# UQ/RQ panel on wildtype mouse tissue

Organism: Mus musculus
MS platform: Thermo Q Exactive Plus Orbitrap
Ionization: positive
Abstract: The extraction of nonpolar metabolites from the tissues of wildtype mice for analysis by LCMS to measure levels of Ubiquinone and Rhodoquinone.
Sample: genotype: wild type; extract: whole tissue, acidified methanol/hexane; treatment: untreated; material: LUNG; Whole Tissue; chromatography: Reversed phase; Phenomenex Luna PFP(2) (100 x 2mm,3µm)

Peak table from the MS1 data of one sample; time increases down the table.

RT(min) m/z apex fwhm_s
0.02 789.507 2.7e4 7
0.02 731.569 2.3e4 2
0.06 788.632 2.5e4 2
0.07 788.649 3.0e4 1
0.09 876.528 2.7e4 3
0.09 731.586 2.6e4 4
0.11 910.559 3.1e4 1
0.11 731.575 2.8e4 3
0.12 757.557 2.5e4 2
0.12 832.480 3.1e4 3
0.12 731.595 2.4e4 2
0.14 830.487 3.4e4 5
0.14 729.419 6.2e4 1
0.14 669.420 3.2e4 1
0.14 680.481 3.9e4 9
0.14 861.527 2.6e4 14
0.16 665.463 3.6e4 9
0.17 708.514 4.2e4 10
0.17 731.590 3.3e4 2
0.17 832.496 3.0e4 3
0.18 876.535 2.6e4 2
0.19 757.563 2.4e4 7
0.20 876.518 2.9e4 3
0.20 882.521 2.3e4 2
0.23 883.538 2.4e4 8
0.24 832.500 2.3e4 1
0.24 830.492 3.9e4 24
0.25 789.510 2.4e4 5
0.26 731.583 3.6e4 6
0.28 788.621 3.5e4 3
0.29 731.601 3.7e4 2
0.30 788.630 3.1e4 2
0.31 713.449 5.8e4 1
0.31 750.773 5.5e4 1
0.31 701.412 5.4e4 1
0.31 708.512 4.8e4 4
0.31 680.481 4.2e4 1
0.31 832.479 3.4e4 5
0.31 858.517 3.0e4 25
0.32 834.496 2.8e4 8
